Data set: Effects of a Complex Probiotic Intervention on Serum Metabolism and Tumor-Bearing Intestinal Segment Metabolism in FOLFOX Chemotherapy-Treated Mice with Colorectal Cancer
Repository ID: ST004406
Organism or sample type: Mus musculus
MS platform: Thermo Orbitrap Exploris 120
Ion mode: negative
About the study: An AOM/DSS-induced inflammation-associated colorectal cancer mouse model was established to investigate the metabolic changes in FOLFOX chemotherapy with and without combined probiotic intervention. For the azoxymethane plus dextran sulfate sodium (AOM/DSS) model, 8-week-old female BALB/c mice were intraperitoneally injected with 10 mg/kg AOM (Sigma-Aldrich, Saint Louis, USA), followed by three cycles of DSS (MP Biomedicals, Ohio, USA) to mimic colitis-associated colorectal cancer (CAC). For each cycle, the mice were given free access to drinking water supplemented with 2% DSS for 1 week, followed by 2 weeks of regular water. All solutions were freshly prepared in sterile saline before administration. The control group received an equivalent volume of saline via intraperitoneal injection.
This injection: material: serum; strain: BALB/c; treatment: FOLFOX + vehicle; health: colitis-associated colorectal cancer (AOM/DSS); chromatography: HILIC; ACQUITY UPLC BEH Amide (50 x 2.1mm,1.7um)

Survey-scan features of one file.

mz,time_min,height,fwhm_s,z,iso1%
200.944,4.17,1.2e5,8,-,-
387.832,4.17,1.2e5,2,-,-
426.894,4.17,1.1e5,2,-,-
470.900,4.17,1.1e5,3,-,-
234.871,4.17,1.1e5,4,-,-
384.833,4.17,1.0e5,2,-,-
116.982,4.17,9.7e4,5,-,-
291.082,4.17,9.4e4,2,-,-
314.946,4.17,9.2e4,3,-,-
389.832,4.17,8.4e4,2,-,-
294.992,4.17,8.1e4,4,-,-
283.067,4.17,7.9e4,4,-,-
311.989,4.17,7.8e4,4,-,-
392.834,4.17,7.8e4,3,-,-
239.871,4.17,7.0e4,3,-,-
296.085,4.17,7.0e4,4,-,-
391.926,4.17,6.8e4,3,-,-
82.954,4.17,6.6e4,5,-,-
236.870,4.17,6.3e4,4,-,-
181.937,4.17,6.1e4,6,-,-
394.052,4.17,6.0e4,3,-,-
208.937,4.17,5.5e4,5,-,-
386.831,4.17,5.5e4,3,-,-
390.962,4.17,5.5e4,3,-,-
426.877,4.17,5.5e4,4,-,-
342.875,4.17,5.3e4,3,-,-
199.953,4.17,4.7e4,3,-,-
313.949,4.17,4.4e4,3,-,-
380.822,4.17,4.3e4,6,-,-
138.970,4.17,4.2e4,5,-,-
416.034,4.17,3.9e4,3,-,-
234.012,4.17,3.5e4,13,-,-
191.965,4.17,3.2e4,3,-,-
233.077,4.17,3.1e4,5,-,-
153.991,4.17,3.1e4,3,-,-
112.955,4.17,2.8e4,3,-,-
356.993,4.17,2.6e4,10,-,-
279.034,4.17,2.5e4,3,-,-
311.168,4.17,2.2e4,9,-,-
287.952,4.18,1.7e6,5,-,-
366.926,4.18,1.2e6,3,1,18
210.972,4.18,9.3e5,35,-,-
330.996,4.18,7.7e5,5,1,12
289.948,4.18,7.7e5,5,1,14
272.882,4.18,5.3e5,5,-,-
290.945,4.18,4.1e5,5,-,-
282.975,4.18,4.1e5,9,-,-
314.964,4.18,3.8e5,3,-,-
198.953,4.18,3.8e5,5,-,-
365.930,4.18,3.0e5,3,-,-
209.975,4.18,2.4e5,32,-,-
329.999,4.18,1.9e5,9,-,-
408.973,4.18,1.8e5,3,-,-
444.903,4.18,1.5e5,3,-,-
115.003,4.18,1.5e5,17,-,-
132.030,4.18,1.5e5,5,-,-
192.961,4.18,1.2e5,5,-,-
273.882,4.18,1.1e5,4,-,-
197.957,4.18,1.0e5,4,-,-
281.978,4.18,9.5e4,10,-,-
313.968,4.18,7.8e4,3,-,-
282.947,4.18,7.1e4,8,-,-
155.034,4.18,6.0e4,39,-,-
283.974,4.18,5.6e4,9,-,-
166.014,4.18,5.5e4,10,-,-
274.879,4.18,5.5e4,4,-,-
216.964,4.18,5.1e4,4,-,-
360.952,4.18,5.1e4,3,-,-
211.971,4.18,5.0e4,17,-,-
333.058,4.18,4.7e4,2,-,-
138.987,4.18,4.7e4,13,-,-
212.969,4.18,4.5e4,12,-,-
321.063,4.18,4.3e4,8,-,-
443.907,4.18,3.8e4,4,-,-
364.950,4.18,3.6e4,6,-,-
373.042,4.18,3.5e4,14,-,-
378.963,4.18,2.9e4,9,-,-
200.950,4.18,2.7e4,5,-,-
148.954,4.18,2.5e4,5,-,-
176.895,4.18,2.3e4,9,-,-
327.001,4.18,2.3e4,9,-,-
261.001,4.20,8.4e4,7,-,-
131.998,4.20,2.5e4,14,-,-
285.921,4.20,2.2e4,6,-,-
467.711,4.20,2.1e4,3,-,-
225.007,4.21,4.3e5,3,-,-
173.965,4.21,1.3e5,33,-,-
298.922,4.21,4.0e4,5,-,-
182.031,4.21,2.5e4,37,-,-
129.019,4.22,1.9e6,7,1,6
85.029,4.22,2.8e5,7,1,6
317.098,4.22,1.0e5,3,-,-
274.056,4.22,2.7e4,3,-,-
260.088,4.22,2.2e4,5,-,-
212.980,4.23,8.1e5,3,-,-
303.082,4.23,4.4e5,3,1,12
285.072,4.23,2.9e5,3,-,-
101.981,4.23,8.0e4,33,-,-
243.895,4.23,3.4e4,9,-,-
101.024,4.25,5.0e5,3,-,-
111.008,4.25,3.4e5,6,1,6
96.960,4.25,2.9e5,5,-,-
200.965,4.25,1.5e5,10,-,-
686.785,4.25,1.1e5,3,2,55
563.181,4.25,4.2e4,3,-,-
503.160,4.25,3.3e4,4,-,-
135.018,4.25,3.0e4,12,-,-
88.988,4.26,1.7e6,6,-,-
291.082,4.26,1.2e6,2,-,-
262.952,4.26,3.6e5,8,-,-
351.011,4.26,3.4e5,3,-,-
210.991,4.26,3.0e5,3,-,-
171.006,4.26,2.8e5,9,-,-
164.011,4.26,2.1e5,3,-,-
395.063,4.26,2.0e5,4,-,-
340.930,4.26,1.3e5,9,-,-
132.030,4.26,1.1e5,7,-,-
426.996,4.26,1.1e5,3,-,-
433.014,4.26,1.1e5,4,-,-
335.042,4.26,8.9e4,4,-,-
110.970,4.26,7.9e4,9,-,-
470.960,4.26,6.5e4,3,-,-
394.066,4.26,5.0e4,5,-,-
138.980,4.26,4.9e4,5,-,-
235.991,4.26,4.7e4,9,-,-
304.999,4.26,4.5e4,9,-,-
192.022,4.26,4.2e4,8,-,-
263.951,4.26,2.9e4,7,-,-
187.024,4.26,2.9e4,8,-,-
424.230,4.26,2.7e4,4,-,-
255.239,4.26,2.7e4,10,-,-
334.045,4.26,2.6e4,4,-,-
264.949,4.26,2.5e4,7,-,-
132.995,4.27,1.0e5,12,-,-
246.061,4.27,8.2e4,2,-,-
189.040,4.27,3.5e4,5,-,-
274.989,4.27,3.0e4,9,-,-
300.048,4.29,2.2e4,6,-,-
595.770,4.30,2.6e5,5,2,62
230.039,4.30,2.8e4,27,-,-
175.024,4.31,7.1e5,4,1,6
157.014,4.31,8.9e4,4,-,-
246.980,4.34,2.8e4,29,-,-
732.336,4.37,8.9e4,3,2,77
775.851,4.37,5.5e4,3,2,77
274.975,4.38,3.6e4,30,-,-
261.072,4.38,2.2e4,3,-,-
794.823,4.39,1.8e5,4,2,77
616.192,4.39,9.2e4,3,2,58
525.225,4.39,3.5e4,6,-,-
575.748,4.41,4.0e4,5,2,60
275.088,4.42,5.5e4,6,-,-
345.015,4.42,2.6e4,32,-,-
673.280,4.43,1.7e5,2,2,62
710.814,4.45,4.6e5,5,2,74
695.792,4.45,4.9e4,3,2,77
162.030,4.45,3.1e4,46,-,-
660.291,4.46,2.6e5,4,2,62
403.146,4.46,4.6e4,3,-,-
721.805,4.46,3.4e4,3,2,55
174.988,4.49,2.3e5,14,1,8
344.957,4.49,2.8e4,31,-,-
494.682,4.50,4.1e4,6,2,57
688.286,4.50,2.8e4,6,2,86
792.309,4.51,5.1e4,3,-,-
520.542,4.51,4.0e4,3,3,73
781.317,4.53,5.4e5,3,2,85
561.217,4.53,3.9e4,3,-,-
803.829,4.54,1.7e5,2,-,-
696.283,4.54,1.1e5,3,2,78
181.009,4.54,2.7e4,34,-,-
829.842,4.55,2.2e5,5,2,81
545.565,4.55,1.7e5,5,3,65
90.984,4.55,8.5e4,5,-,-
837.829,4.55,8.1e4,5,2,85
787.316,4.55,5.7e4,7,2,104
851.823,4.55,3.7e4,5,2,62
859.810,4.55,3.5e4,4,2,97
299.005,4.55,3.0e4,50,-,-
223.019,4.55,2.6e4,45,-,-
99.008,4.55,2.4e4,47,-,-
133.014,4.57,1.7e6,20,-,-
141.016,4.57,1.1e6,21,-,-
768.327,4.57,7.5e5,5,2,73
154.062,4.57,3.1e5,45,-,-
117.019,4.57,1.7e5,17,-,-
147.029,4.57,1.1e5,63,-,-
840.833,4.57,8.6e4,4,2,75
143.991,4.57,8.4e4,38,-,-
779.319,4.57,7.4e4,5,2,62
91.040,4.57,7.1e4,4,-,-
868.409,4.57,6.6e4,5,2,100
848.819,4.57,5.9e4,5,2,78
259.022,4.57,5.0e4,12,-,-
87.008,4.57,4.2e4,48,-,-
105.989,4.57,3.8e4,21,-,-
91.095,4.57,3.1e4,4,-,-
85.370,4.57,2.7e4,5,-,-
305.022,4.57,2.6e4,40,-,-
234.975,4.57,2.3e4,71,-,-
148.970,4.57,2.1e4,18,-,-
196.994,4.58,1.3e5,65,-,-
511.882,4.58,4.4e4,6,3,100
381.008,4.58,2.8e4,27,-,-
154.975,4.58,2.7e4,12,-,-
202.026,4.58,2.2e4,47,-,-
177.040,4.58,2.1e4,45,-,-
101.024,4.59,6.5e5,19,1,5
796.323,4.59,1.2e5,5,2,89
195.050,4.59,1.1e5,63,-,-
899.879,4.59,4.5e4,3,-,-
161.009,4.59,4.4e4,22,-,-
178.983,4.59,3.7e4,49,-,-
673.704,4.59,2.2e4,5,2,84
88.988,4.60,1.2e6,9,-,-
896.902,4.60,2.3e4,4,2,74
804.320,4.62,4.2e5,3,2,82
130.087,4.62,1.1e5,52,-,-
815.310,4.62,4.6e4,3,-,-
163.024,4.62,3.6e4,36,-,-
171.066,4.62,2.5e4,27,-,-
302.146,4.62,2.4e4,8,-,-
341.929,4.62,2.3e4,12,-,-
263.952,4.62,2.3e4,10,-,-
242.079,4.63,3.4e4,7,-,-
360.952,4.63,3.3e4,15,-,-
1089.025,4.64,4.0e4,5,-,-
305.000,4.64,3.9e4,14,-,-
239.039,4.67,1.1e5,42,-,-
274.140,4.67,5.9e4,10,-,-
665.213,4.67,5.4e4,3,-,-
1088.649,4.67,5.2e4,8,-,-
170.991,4.68,2.6e4,34,-,-
205.035,4.70,3.9e4,24,-,-
824.250,4.70,3.3e4,5,2,88
968.023,4.70,2.1e4,7,-,-
176.044,4.70,2.1e4,24,-,-
1088.527,4.72,2.4e4,29,-,-
425.080,4.74,7.3e4,16,1,16
967.467,4.74,2.6e4,13,3,128
870.819,4.74,2.1e4,10,-,-
116.928,4.75,1.4e5,24,-,-
960.968,4.75,6.1e4,5,2,92
236.064,4.75,3.4e4,30,-,-
155.065,4.75,2.5e4,43,-,-
368.058,4.75,2.4e4,17,-,-
235.959,4.76,2.2e4,7,-,-
611.143,4.77,5.0e4,19,1,33
967.577,4.79,4.4e4,12,-,-
1088.776,4.80,2.9e4,18,-,-
181.014,4.80,2.9e4,71,-,-
1088.902,4.80,2.8e4,25,-,-
216.059,4.83,6.7e4,14,-,-
270.002,4.83,3.9e4,38,-,-
328.027,4.83,2.5e4,30,-,-
141.016,4.84,7.5e5,6,-,-
88.988,4.84,4.5e5,5,-,-
213.085,4.84,8.2e4,14,-,-
1088.650,4.84,3.5e4,5,-,-
178.972,4.84,2.8e4,30,-,-
191.010,4.84,2.6e4,25,-,-
296.919,4.84,2.3e4,33,-,-
111.008,4.85,1.4e5,25,-,-
283.256,4.85,3.3e4,36,-,-
118.998,4.85,2.7e4,39,-,-
967.914,4.85,2.3e4,12,-,-
131.082,4.88,2.6e5,17,-,-
305.047,4.88,4.4e4,16,-,-
255.107,4.88,3.5e4,21,-,-
433.954,4.90,4.2e4,25,-,-
167.020,4.90,2.1e4,30,-,-
145.098,4.93,4.2e5,4,1,8
173.104,4.93,1.4e5,20,1,7
149.046,4.93,3.0e4,73,-,-
1089.153,4.93,2.3e4,21,-,-
355.977,4.94,1.9e5,30,1,22
295.919,4.94,1.3e5,33,-,-
356.170,4.94,5.4e4,45,-,-
249.986,4.94,3.0e4,30,-,-
469.160,4.94,2.7e4,15,-,-
278.000,4.95,5.6e5,29,-,-
96.969,4.95,1.1e5,29,-,-
398.123,4.95,9.1e4,28,1,21
278.999,4.95,5.6e4,26,-,-
307.956,4.95,5.4e4,25,-,-
320.047,4.95,5.3e4,21,-,-
307.150,4.95,3.8e4,20,-,-
279.996,4.95,3.6e4,25,-,-
230.075,4.97,9.8e4,28,-,-
313.185,4.97,3.1e4,16,-,-
299.169,4.97,3.0e4,17,-,-
330.031,4.99,6.6e4,28,-,-
374.895,4.99,2.4e4,31,-,-
265.056,4.99,2.2e4,15,-,-
145.098,5.00,4.4e5,6,-,-
227.004,5.00,9.1e4,38,-,-
369.096,5.00,2.4e4,25,-,-
116.928,5.02,1.6e5,6,-,-
385.933,5.02,2.8e4,24,-,-
229.979,5.02,2.2e4,29,-,-
325.966,5.03,1.3e5,25,-,-
227.101,5.04,1.1e5,27,-,-
348.041,5.04,5.7e4,37,-,-
451.874,5.04,2.2e4,22,-,-
373.897,5.06,9.8e4,29,-,-
1088.902,5.06,2.4e4,9,-,-
319.062,5.07,8.1e4,22,-,-
145.098,5.08,3.3e5,8,-,-
237.950,5.08,1.4e5,47,-,-
166.983,5.08,1.3e5,47,-,-
403.944,5.08,4.8e4,25,-,-
967.688,5.08,4.4e4,3,-,-
244.960,5.08,4.3e4,47,-,-
247.989,5.09,4.0e5,26,-,-
88.988,5.09,3.5e5,11,1,3
116.928,5.09,1.8e5,4,-,-
248.988,5.09,4.7e4,25,-,-
75.009,5.09,2.9e4,11,-,-
235.953,5.11,2.0e6,48,-,-
173.957,5.11,9.3e4,59,-,-
294.993,5.12,1.6e5,30,1,9
124.040,5.12,1.2e5,49,1,12
154.947,5.12,7.2e4,53,-,-
237.957,5.12,4.0e4,41,-,-
391.907,5.13,4.8e5,32,1,24
315.926,5.13,1.7e5,36,1,13
309.855,5.13,3.9e4,21,-,-
326.966,5.13,2.3e4,26,-,-
133.014,5.14,4.9e5,8,-,-
232.924,5.14,3.9e5,47,-,-
116.928,5.14,2.1e5,11,-,-
469.884,5.14,7.3e4,25,1,38
233.923,5.14,5.8e4,48,-,-
174.947,5.14,4.4e4,28,-,-
293.996,5.14,4.0e4,30,-,-
292.945,5.14,3.0e4,30,-,-
234.913,5.14,2.7e4,25,-,-
368.922,5.14,2.6e4,18,-,-
371.973,5.14,2.6e4,15,-,-
294.887,5.14,2.5e4,20,-,-
311.855,5.14,2.4e4,22,-,-
311.901,5.14,2.3e4,24,-,-
313.930,5.16,1.6e6,36,-,-
172.957,5.16,8.7e5,55,-,-
236.952,5.16,2.9e5,43,-,-
314.929,5.16,2.9e5,39,-,-
372.970,5.16,9.2e4,17,1,18
174.954,5.16,6.3e4,52,-,-
126.905,5.16,4.8e4,52,-,-
293.890,5.16,3.1e4,24,-,-
84.951,5.16,3.0e4,32,-,-
156.001,5.16,2.4e4,35,-,-
232.978,5.17,1.2e5,39,-,-
240.870,5.17,1.0e5,27,-,-
238.869,5.17,7.6e4,28,-,-
334.896,5.17,4.6e4,23,-,-
239.871,5.17,4.1e4,28,-,-
242.872,5.17,4.1e4,27,-,-
316.847,5.17,2.1e4,19,-,-
256.960,5.18,4.0e4,32,-,-
306.856,5.18,3.8e4,14,-,-
304.927,5.18,3.4e4,33,-,-
318.847,5.18,2.6e4,23,-,-
308.854,5.18,2.2e4,17,-,-
272.882,5.20,1.0e6,44,-,-
195.905,5.20,4.2e5,48,1,9
350.860,5.20,2.2e5,33,1,28
192.911,5.20,1.3e5,48,-,-
196.903,5.20,1.3e5,49,-,-
310.901,5.20,9.5e4,34,-,-
340.930,5.20,8.5e4,17,1,31
234.871,5.20,6.8e4,27,-,-
237.870,5.20,6.4e4,24,-,-
284.919,5.20,5.4e4,18,1,27
234.921,5.20,4.4e4,41,-,-
370.868,5.20,4.3e4,23,1,32
390.832,5.20,4.1e4,20,-,-
236.870,5.20,3.8e4,30,-,-
254.960,5.20,3.5e4,43,-,-
522.885,5.20,2.2e4,32,-,-
288.908,5.20,2.1e4,26,-,-
450.948,5.20,2.1e4,11,-,-
348.934,5.20,2.1e4,31,-,-
273.882,5.21,2.2e5,43,-,-
292.891,5.21,1.5e5,31,-,-
208.934,5.21,1.2e5,39,-,-
274.879,5.21,9.4e4,43,-,-
82.954,5.21,7.3e4,34,-,-
428.837,5.21,4.8e4,19,1,33
176.895,5.21,3.9e4,21,-,-
389.832,5.21,2.3e4,15,-,-
334.937,5.21,2.2e4,20,-,-
315.847,5.21,2.2e4,19,-,-
210.931,5.22,5.3e4,33,-,-
444.903,5.22,4.9e4,19,1,30
310.854,5.22,4.4e4,20,-,-
286.910,5.22,4.3e4,25,-,-
384.833,5.22,2.5e4,20,-,-
270.888,5.24,5.2e4,45,-,-
387.832,5.24,3.0e4,20,-,-
